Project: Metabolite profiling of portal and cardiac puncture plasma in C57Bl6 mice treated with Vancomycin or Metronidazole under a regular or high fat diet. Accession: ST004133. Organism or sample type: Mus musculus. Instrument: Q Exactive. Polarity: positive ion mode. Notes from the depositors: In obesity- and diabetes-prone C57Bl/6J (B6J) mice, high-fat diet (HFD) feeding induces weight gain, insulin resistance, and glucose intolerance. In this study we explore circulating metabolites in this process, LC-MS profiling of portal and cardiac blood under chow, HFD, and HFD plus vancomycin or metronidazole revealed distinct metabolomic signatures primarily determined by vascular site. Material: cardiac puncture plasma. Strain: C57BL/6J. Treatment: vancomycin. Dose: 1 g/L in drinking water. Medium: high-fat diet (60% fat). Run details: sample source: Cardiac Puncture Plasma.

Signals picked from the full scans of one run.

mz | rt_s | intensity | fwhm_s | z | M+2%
214.154 | 269 | 2.8e5 | 5 | 1 | -
386.272 | 269 | 1.9e5 | 10 | 1 | -
280.091 | 270 | 2.6e5 | 5 | 1 | -
74.096 | 271 | 2.0e6 | 2 | - | -
83.060 | 271 | 5.3e5 | 2 | - | -
302.068 | 271 | 6.3e5 | 11 | - | -
550.626 | 272 | 2.5e5 | 3 | 1 | 9
514.374 | 272 | 2.6e5 | 9 | - | -
543.395 | 272 | 2.0e5 | 7 | 1 | -
83.060 | 273 | 6.3e5 | 2 | - | -
456.332 | 273 | 2.1e5 | 9 | 2 | -
485.353 | 273 | 2.4e5 | 8 | 2 | -
146.979 | 274 | 2.1e5 | 24 | - | -
167.106 | 274 | 2.1e5 | 9 | - | -
180.064 | 275 | 7.8e5 | 5 | - | -
130.049 | 276 | 1.8e6 | 7 | - | -
141.000 | 276 | 3.8e5 | 27 | - | -
191.073 | 276 | 1.8e5 | 9 | - | -
176.054 | 276 | 2.5e6 | 6 | 1 | -
134.044 | 276 | 1.2e6 | 6 | 1 | -
158.044 | 276 | 1.0e6 | 5 | 1 | -
102.127 | 276 | 6.0e5 | 12 | - | -
220.018 | 277 | 7.9e5 | 8 | - | -
148.060 | 277 | 3.0e5 | 9 | - | -
76.039 | 277 | 2.3e5 | 5 | - | -
190.070 | 278 | 2.5e6 | 9 | - | -
172.059 | 278 | 6.4e5 | 9 | 1 | -
137.045 | 278 | 3.9e5 | 5 | - | -
163.059 | 278 | 3.8e5 | 10 | - | -
144.981 | 278 | 3.4e5 | 27 | - | -
222.015 | 278 | 2.7e5 | 8 | - | -
228.106 | 278 | 2.5e5 | 7 | 1 | -
233.040 | 278 | 2.0e5 | 8 | - | -
130.158 | 278 | 2.6e6 | 12 | - | -
332.328 | 278 | 1.0e6 | 7 | 1 | 4
210.096 | 278 | 3.3e5 | 7 | - | -
276.072 | 278 | 3.0e5 | 7 | - | -
262.072 | 278 | 2.3e5 | 25 | - | -
140.106 | 278 | 5.3e5 | 11 | - | -
118.049 | 278 | 3.3e5 | 5 | - | -
122.096 | 278 | 2.3e5 | 10 | - | -
706.145 | 278 | 2.2e5 | 4 | 1 | 18
285.088 | 278 | 4.1e5 | 10 | 1 | 5
79.021 | 279 | 2.6e6 | 1 | - | -
304.297 | 279 | 1.6e6 | 8 | 1 | 3
180.086 | 279 | 8.7e5 | 9 | 1 | -
83.060 | 279 | 7.3e5 | 7 | - | -
162.075 | 279 | 6.6e5 | 6 | 1 | -
102.127 | 279 | 6.5e5 | 3 | - | -
145.049 | 279 | 5.4e5 | 11 | - | -
228.267 | 279 | 2.4e5 | 7 | 1 | -
342.136 | 279 | 2.3e5 | 1 | - | -
203.052 | 279 | 2.0e5 | 10 | - | -
198.096 | 279 | 1.5e6 | 8 | 1 | -
127.038 | 279 | 4.8e5 | 11 | - | -
248.093 | 279 | 4.3e5 | 2 | - | -
85.028 | 279 | 5.6e5 | 11 | - | -
262.178 | 280 | 5.9e5 | 13 | 1 | -
244.062 | 280 | 3.0e6 | 26 | 1 | -
186.221 | 280 | 3.9e5 | 9 | 1 | -
261.129 | 280 | 3.4e5 | 5 | 1 | -
97.028 | 280 | 2.8e5 | 10 | - | -
130.158 | 280 | 3.1e6 | 4 | 1 | -
250.109 | 280 | 2.1e5 | 2 | - | -
377.142 | 280 | 1.8e5 | 3 | - | -
531.307 | 281 | 1.9e6 | 5 | - | -
168.064 | 281 | 3.1e5 | 5 | - | -
240.150 | 281 | 1.9e5 | 5 | - | -
496.269 | 281 | 1.5e6 | 4 | 1 | -
538.278 | 281 | 1.1e6 | 2 | 1 | -
482.290 | 282 | 7.3e5 | 2 | - | -
532.310 | 282 | 7.0e5 | 4 | - | -
501.284 | 282 | 2.6e5 | 1 | - | -
515.283 | 282 | 4.7e5 | 2 | - | -
478.258 | 282 | 4.4e5 | 3 | - | -
500.300 | 282 | 8.9e5 | 2 | - | -
126.021 | 282 | 1.9e6 | 2 | - | -
168.031 | 282 | 8.2e5 | 2 | - | -
497.301 | 282 | 6.3e5 | 2 | - | -
517.327 | 283 | 2.3e6 | 3 | 1 | -
558.288 | 283 | 2.2e6 | 3 | 1 | -
514.280 | 283 | 2.0e6 | 3 | - | -
536.322 | 283 | 1.0e6 | 2 | - | -
515.312 | 283 | 1.0e6 | 3 | - | -
282.277 | 283 | 5.9e5 | 1 | - | -
337.271 | 283 | 3.6e5 | 2 | - | -
80.557 | 283 | 3.4e5 | 2 | - | -
159.925 | 283 | 2.9e5 | 2 | - | -
576.298 | 284 | 9.4e5 | 4 | - | -
139.053 | 284 | 7.3e5 | 1 | - | -
160.042 | 284 | 4.1e5 | 2 | - | -
157.027 | 284 | 1.9e6 | 3 | - | -
161.026 | 284 | 8.5e5 | 7 | - | -
639.942 | 285 | 9.2e5 | 4 | - | -
81.014 | 285 | 1.8e6 | 3 | - | -
408.286 | 285 | 3.5e5 | 5 | - | -
159.982 | 286 | 9.8e5 | 3 | - | -
218.047 | 286 | 9.4e5 | 3 | - | -
151.095 | 286 | 5.7e5 | 7 | - | -
538.277 | 286 | 5.4e5 | 5 | - | -
362.250 | 286 | 4.4e5 | 2 | - | -
377.143 | 286 | 4.2e5 | 2 | - | -
168.064 | 287 | 4.8e5 | 3 | - | -
256.173 | 287 | 1.3e6 | 1 | - | -
151.061 | 288 | 1.2e6 | 2 | - | -
171.148 | 288 | 4.0e5 | 4 | - | -
101.003 | 288 | 1.5e6 | 5 | - | -
195.121 | 289 | 2.2e6 | 12 | - | -
159.924 | 289 | 3.5e5 | 5 | - | -
639.929 | 289 | 8.8e5 | 2 | - | -
408.295 | 289 | 4.7e5 | 2 | - | -
83.016 | 290 | 1.1e6 | 2 | - | -
300.199 | 290 | 3.4e5 | 2 | - | -
168.064 | 290 | 7.7e5 | 1 | - | -
79.028 | 290 | 3.0e6 | 2 | - | -
639.945 | 290 | 7.4e5 | 1 | - | -
159.983 | 291 | 8.3e5 | 2 | - | -
408.292 | 291 | 2.3e5 | 2 | - | -
244.077 | 292 | 6.2e5 | 2 | - | -
276.105 | 292 | 3.4e5 | 3 | - | -
199.099 | 292 | 1.5e6 | 9 | - | -
366.098 | 292 | 8.0e5 | 2 | - | -
391.098 | 292 | 7.2e5 | 3 | - | -
300.199 | 293 | 3.8e5 | 2 | - | -
163.059 | 293 | 1.5e6 | 9 | - | -
138.042 | 294 | 1.7e6 | 3 | - | -
639.933 | 294 | 6.0e5 | 4 | - | -
273.082 | 294 | 4.7e5 | 2 | - | -
250.109 | 294 | 5.3e5 | 1 | - | -
159.982 | 294 | 5.5e5 | 2 | - | -
85.028 | 294 | 1.7e6 | 10 | - | -
164.037 | 294 | 5.6e5 | 5 | - | -
271.090 | 295 | 8.7e5 | 4 | - | -
159.984 | 295 | 3.8e5 | 3 | - | -
652.332 | 296 | 5.6e5 | 1 | - | -
181.089 | 297 | 5.4e5 | 3 | - | -
145.049 | 297 | 2.3e6 | 10 | - | -
539.281 | 297 | 7.8e5 | 5 | - | -
561.352 | 297 | 3.6e5 | 2 | - | -
114.091 | 297 | 3.3e5 | 3 | - | -
483.274 | 297 | 5.4e5 | 1 | - | -
639.942 | 297 | 3.1e5 | 5 | - | -
536.321 | 298 | 9.4e5 | 4 | - | -
538.278 | 298 | 2.2e6 | 6 | - | -
784.371 | 298 | 2.8e5 | 4 | - | -
127.038 | 299 | 1.3e6 | 8 | - | -
276.106 | 299 | 2.9e5 | 1 | - | -
97.028 | 299 | 7.9e5 | 8 | - | -
136.038 | 299 | 6.3e5 | 3 | - | -
137.039 | 299 | 3.9e5 | 4 | - | -
162.075 | 300 | 7.2e5 | 7 | - | -
344.080 | 300 | 5.7e5 | 3 | - | -
244.077 | 300 | 4.1e5 | 3 | - | -
342.137 | 300 | 2.7e5 | 10 | - | -
154.062 | 300 | 2.0e5 | 2 | - | -
154.049 | 300 | 1.3e6 | 4 | - | -
651.529 | 300 | 3.1e5 | 2 | - | -
144.065 | 300 | 2.6e5 | 3 | - | -
169.027 | 300 | 2.5e5 | 1 | - | -
139.049 | 300 | 2.1e5 | 2 | - | -
625.514 | 300 | 8.6e5 | 4 | 1 | -
126.021 | 300 | 2.0e5 | 4 | - | -
580.411 | 302 | 3.4e5 | 1 | - | -
623.497 | 302 | 2.1e5 | 2 | - | -
227.149 | 302 | 5.2e5 | 4 | - | -
613.514 | 302 | 2.0e5 | 2 | - | -
117.054 | 302 | 2.3e5 | 5 | - | -
599.499 | 303 | 2.4e6 | 3 | 1 | -
551.392 | 303 | 3.2e5 | 7 | - | -
244.153 | 303 | 2.7e5 | 8 | - | -
538.278 | 304 | 5.1e5 | 3 | - | -
181.052 | 304 | 3.8e5 | 6 | - | -
660.465 | 304 | 2.6e5 | 5 | 2 | -
601.515 | 304 | 8.3e5 | 3 | 1 | -
551.893 | 304 | 2.2e5 | 4 | - | -
603.530 | 305 | 2.6e6 | 3 | 1 | -
74.096 | 305 | 1.3e6 | 4 | - | -
140.999 | 305 | 4.2e5 | 12 | - | -
631.444 | 305 | 3.4e5 | 8 | 2 | -
466.172 | 305 | 3.1e5 | 3 | 1 | -
262.163 | 305 | 2.3e5 | 5 | - | -
474.324 | 305 | 1.9e5 | 6 | 1 | -
269.099 | 305 | 2.9e5 | 5 | - | -
522.873 | 305 | 1.8e5 | 4 | - | -
151.096 | 306 | 8.4e5 | 69 | - | -
152.056 | 306 | 6.4e5 | 5 | - | -
136.061 | 306 | 5.8e5 | 5 | - | -
605.542 | 306 | 3.0e5 | 3 | 1 | -
85.039 | 306 | 2.4e5 | 26 | - | -
483.373 | 306 | 1.9e5 | 2 | 2 | -
493.350 | 306 | 2.7e5 | 6 | - | -
577.515 | 307 | 4.2e5 | 3 | 1 | -
522.371 | 307 | 2.8e5 | 6 | - | -
575.499 | 307 | 1.4e6 | 3 | 1 | -
172.096 | 307 | 4.6e5 | 8 | - | -
416.282 | 307 | 2.7e5 | 6 | - | -
226.127 | 307 | 1.9e5 | 7 | - | -
240.151 | 307 | 1.8e5 | 14 | - | -
602.425 | 308 | 3.8e5 | 8 | 2 | -
202.052 | 308 | 2.4e5 | 5 | - | -
